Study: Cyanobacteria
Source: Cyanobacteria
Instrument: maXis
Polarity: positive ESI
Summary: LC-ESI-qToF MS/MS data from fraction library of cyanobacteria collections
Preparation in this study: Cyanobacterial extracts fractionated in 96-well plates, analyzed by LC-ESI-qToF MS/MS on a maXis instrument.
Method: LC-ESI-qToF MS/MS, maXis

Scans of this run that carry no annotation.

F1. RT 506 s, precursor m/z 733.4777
161.1205 4
226.9481 10
226.9811 4
277.1713 5
279.2063 5
292.0420 5
562.2541 5
662.6253 7
730.5306 5
733.4834 100

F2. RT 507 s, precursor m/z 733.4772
276.1088 5
349.1756 6
428.0010 4
429.1795 5
475.2367 4
494.5667 5
556.2811 4
622.2807 5
635.4478 5
733.4881 100

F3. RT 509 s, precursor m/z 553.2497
163.1553 3
179.1390 4
419.1781 4
517.8074 3
533.2937 4
535.4047 3
551.3698 4
551.4028 3
551.4655 18
553.2551 100

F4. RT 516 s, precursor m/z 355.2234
225.9707 7
309.1450 5
313.2038 6
316.3821 8
332.2203 5
336.3835 5
337.7320 6
345.7161 5
353.2651 10
355.2262 100

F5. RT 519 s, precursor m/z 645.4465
262.1494 12
283.1264 10
349.1624 9
358.2511 10
365.2470 9
580.7651 11
629.3876 11
642.4236 10
643.4442 17
645.4489 100

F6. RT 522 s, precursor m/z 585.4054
303.1314 59
303.2319 57
304.2101 59
334.2485 59
336.1653 70
357.2546 58
406.9357 59
520.1701 59
539.4202 62
565.4858 100

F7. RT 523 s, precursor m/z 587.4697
304.2203 2
364.0772 2
380.8823 2
411.0815 2
459.3078 2
513.9421 2
580.6754 2
584.8686 2
585.4073 2
587.4742 100

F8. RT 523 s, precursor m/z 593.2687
133.1019 7
447.2183 12
460.2220 8
494.5734 7
533.2558 21
534.2446 12
589.4651 8
591.3844 7
591.4173 7
593.2734 100

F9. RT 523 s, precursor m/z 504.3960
132.9802 9
226.9467 9
239.0877 9
277.1474 12
302.6878 9
325.1159 9
373.2029 10
465.3293 9
502.7946 10
504.3995 100

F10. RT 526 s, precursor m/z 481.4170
141.1516 2
208.2075 2
226.2105 2
242.1412 2
302.6948 2
414.3712 2
446.4064 2
463.4977 2
464.4131 4
481.4224 100

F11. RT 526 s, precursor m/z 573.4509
105.0702 10
134.1119 7
137.1252 6
151.1041 7
259.0974 7
259.2085 9
269.9644 7
278.2121 7
437.1882 7
573.4565 100

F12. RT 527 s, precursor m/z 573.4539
169.1171 1
195.1455 2
204.0905 1
226.9487 2
384.8348 1
437.8347 1
507.1505 2
554.4774 1
555.4498 1
573.4581 100

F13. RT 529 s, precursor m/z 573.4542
97.0656 2
128.9554 2
293.2171 2
507.3013 2
538.8466 2
540.8536 2
542.7764 2
570.3387 3
571.3907 3
573.4588 100

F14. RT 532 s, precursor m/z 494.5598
129.0549 4
222.9058 5
241.1357 3
242.2856 3
251.1056 3
271.3331 3
288.9238 4
402.2513 3
492.3637 3
494.5658 100

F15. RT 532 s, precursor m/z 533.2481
471.1719 6
471.2519 5
486.2037 6
487.2470 8
500.2162 15
501.2225 7
515.2437 44
516.2475 17
517.2535 8
533.2545 100

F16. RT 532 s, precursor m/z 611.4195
301.2097 8
331.1812 7
333.2045 10
334.2121 8
481.7312 7
590.4678 8
608.1350 7
609.1339 8
609.4108 78
611.4283 100

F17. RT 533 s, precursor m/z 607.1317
291.1931 13
313.1740 21
333.2043 12
353.1712 13
460.2997 23
565.1266 14
588.4916 15
604.4338 21
605.4447 18
607.1407 100

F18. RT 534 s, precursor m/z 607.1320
123.1168 10
293.2099 8
574.1042 12
589.4902 9
603.4370 8
604.4626 8
605.3718 7
605.4260 12
605.4838 10
607.1388 100

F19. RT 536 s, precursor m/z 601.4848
190.1506 1
301.2102 2
307.2126 1
408.2445 1
599.2656 1
599.3209 1
599.3583 1
599.4371 1
599.8786 1
601.4890 100

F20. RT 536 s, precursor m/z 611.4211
219.2120 4
333.2016 7
334.2122 6
400.2529 4
423.1577 4
433.2278 4
444.8382 4
574.4510 4
609.4084 9
611.4252 100

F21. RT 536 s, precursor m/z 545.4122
149.1309 7
155.0711 7
291.2283 7
417.1563 7
420.3740 8
478.3373 7
484.4337 7
538.0235 7
543.4156 11
545.4119 100

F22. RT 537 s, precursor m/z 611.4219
154.0569 4
207.1360 4
235.2072 4
333.2040 8
465.3335 4
593.4212 6
608.1260 5
609.3995 15
609.4434 9
611.4273 100

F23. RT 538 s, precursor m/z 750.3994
355.1882 9
577.5237 9
682.5637 9
690.3652 9
695.3500 15
709.3825 100
710.3837 55
711.3818 48
712.3801 15
713.3719 11

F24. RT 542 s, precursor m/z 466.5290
181.1214 2
189.0715 3
213.9957 2
242.2809 2
277.2572 2
305.7189 2
369.2956 2
427.3459 2
464.3859 2
466.5339 100

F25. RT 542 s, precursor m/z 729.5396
164.9196 4
189.0468 4
276.1844 4
307.1998 4
437.1823 4
513.3565 4
525.1168 4
582.3563 6
685.4323 5
729.5482 100

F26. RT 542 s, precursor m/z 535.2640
265.2490 7
283.2690 8
434.2462 8
435.2521 8
436.2614 7
447.2169 8
507.2660 11
515.2326 12
533.2513 14
535.2686 100

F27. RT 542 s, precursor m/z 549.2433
448.2242 74
449.2162 66
452.2293 56
477.2636 100
478.2243 47
478.2614 66
503.2386 76
504.2481 57
505.2639 79
506.2493 66

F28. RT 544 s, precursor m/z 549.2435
111.0075 41
211.0767 39
448.2215 47
462.2481 37
477.2608 100
479.2657 44
503.2444 73
505.2542 39
506.2764 50
546.4233 45

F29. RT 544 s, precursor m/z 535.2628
435.2510 13
447.2148 24
486.2071 15
507.2792 19
508.2784 26
516.2469 19
521.2426 17
533.2513 48
533.4442 13
535.2700 100

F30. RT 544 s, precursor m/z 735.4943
117.0692 9
160.1064 10
203.1765 9
207.0820 8
289.2288 8
432.2896 8
495.3344 8
629.4272 8
731.5580 11
735.5016 100
